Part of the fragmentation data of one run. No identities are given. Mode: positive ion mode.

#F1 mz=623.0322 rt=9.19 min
393.964|18,413.971|13,415.965|11,455.984|17,475.991|18,477.985|35,540.004|85,541.005|11,558.015|28,623.031|100

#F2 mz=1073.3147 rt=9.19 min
299.051|34,355.062|100,356.063|35,357.060|22,359.020|33,371.094|52,372.094|19,429.083|35,430.084|16,445.115|23

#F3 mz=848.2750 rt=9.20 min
223.048|14,284.999|23,299.053|38,355.061|100,356.063|34,357.060|16,359.020|34,360.020|14,371.094|36,429.084|18

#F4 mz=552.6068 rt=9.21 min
296.320|62,297.324|14,300.315|7,534.596|8,535.599|3,550.626|4,552.607|100

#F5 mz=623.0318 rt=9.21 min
393.965|14,413.972|11,415.967|11,455.982|13,475.991|19,477.986|29,540.004|74,541.009|8,558.015|25,623.032|100

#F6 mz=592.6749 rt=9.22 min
282.302|1,340.347|1,340.386|1,590.665|1,592.675|100

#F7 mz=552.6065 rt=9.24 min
282.304|3,296.320|61,297.324|12,300.315|8,534.596|8,535.600|4,550.625|5,552.606|100

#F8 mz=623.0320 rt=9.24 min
393.964|16,413.970|8,415.965|13,455.982|15,475.990|16,477.986|30,540.004|83,541.006|9,558.016|21,623.032|100

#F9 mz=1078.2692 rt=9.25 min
299.049|5,355.061|13,356.061|9,357.058|8,359.019|4,360.021|5,371.091|8,372.095|5,430.084|5,1078.267|100

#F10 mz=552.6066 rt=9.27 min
296.321|54,297.324|12,300.315|6,534.595|10,535.602|3,550.626|5,552.607|100

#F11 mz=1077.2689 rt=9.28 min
226.938|12,299.049|4,355.062|11,356.062|8,357.063|5,359.022|4,371.091|8,372.094|3,429.084|4,1077.269|100

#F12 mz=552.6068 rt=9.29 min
282.304|3,296.320|53,297.324|13,300.317|5,534.595|8,535.598|3,550.626|4,552.606|100

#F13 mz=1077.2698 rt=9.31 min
158.942|3,225.028|3,299.051|8,355.062|5,356.063|4,357.062|5,359.023|5,372.090|3,652.618|3,1077.269|100

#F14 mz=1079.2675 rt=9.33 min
206.877|5,226.937|17,301.055|5,356.057|6,357.060|9,360.017|6,1077.269|100,1079.273|95

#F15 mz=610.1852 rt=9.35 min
167.035|20,239.081|33,284.997|34,296.322|15,299.049|29,352.388|20,355.062|70,356.063|30,357.060|14,608.672|100

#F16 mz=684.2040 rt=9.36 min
167.035|26,225.027|29,239.082|42,284.999|26,299.051|38,355.063|50,359.021|100,360.020|32,429.087|50,430.085|26

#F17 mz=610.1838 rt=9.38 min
149.022|18,167.035|18,221.067|18,239.080|48,284.999|44,299.051|37,355.062|100,356.062|27,357.060|17,608.672|76

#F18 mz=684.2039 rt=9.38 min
167.034|29,225.027|37,239.080|43,299.051|29,341.010|25,355.061|61,359.021|100,360.023|32,361.017|31,429.082|65

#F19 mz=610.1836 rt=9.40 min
149.023|15,167.034|18,221.069|22,239.081|47,284.998|42,299.050|51,355.063|100,356.063|45,357.060|25,608.671|42

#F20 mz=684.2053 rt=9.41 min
167.034|26,225.027|37,239.079|49,299.051|28,355.063|66,356.060|26,359.020|100,360.020|45,429.083|55,430.085|31

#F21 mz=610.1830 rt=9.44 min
167.035|19,221.068|18,239.080|43,284.998|33,299.051|32,355.061|100,356.062|28,357.058|19,418.988|18,608.672|22

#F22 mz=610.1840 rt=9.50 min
149.020|15,167.037|19,221.069|27,239.079|35,284.998|46,299.050|33,355.061|100,356.063|43,357.061|22,418.989|13

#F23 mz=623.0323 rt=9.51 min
331.944|12,393.965|22,413.971|13,415.967|12,455.984|16,475.990|17,477.986|32,540.004|85,558.015|28,623.032|100

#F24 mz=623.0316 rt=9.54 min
393.964|16,413.972|11,415.968|11,455.983|15,475.990|16,477.986|31,540.004|80,541.007|9,558.016|23,623.032|100

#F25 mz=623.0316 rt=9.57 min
393.965|14,413.971|11,415.967|10,455.984|15,475.989|16,477.986|31,540.004|78,541.007|9,558.015|27,623.031|100

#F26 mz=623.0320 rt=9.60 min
393.964|17,413.972|10,415.967|11,455.983|14,475.990|17,477.985|30,540.004|81,541.005|10,558.015|26,623.032|100

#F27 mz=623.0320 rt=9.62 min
331.944|10,393.964|20,413.971|14,415.967|12,455.983|19,475.989|21,477.986|33,540.004|88,558.015|29,623.032|100

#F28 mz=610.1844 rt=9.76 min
149.023|23,167.035|15,239.079|51,266.986|18,284.997|53,299.051|54,300.053|18,355.061|100,356.062|21,357.062|25

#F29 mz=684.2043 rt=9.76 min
225.028|33,239.080|35,299.052|25,341.010|30,355.061|59,359.020|100,360.019|21,429.082|46,430.087|24,622.024|27

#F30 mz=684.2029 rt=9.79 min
225.026|36,239.080|53,284.996|23,299.053|23,355.062|51,359.020|100,360.021|35,429.083|54,430.084|21,622.028|34

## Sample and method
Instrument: impact HD
Sample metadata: run type: standard; material: EQPQKE standard mix
Study: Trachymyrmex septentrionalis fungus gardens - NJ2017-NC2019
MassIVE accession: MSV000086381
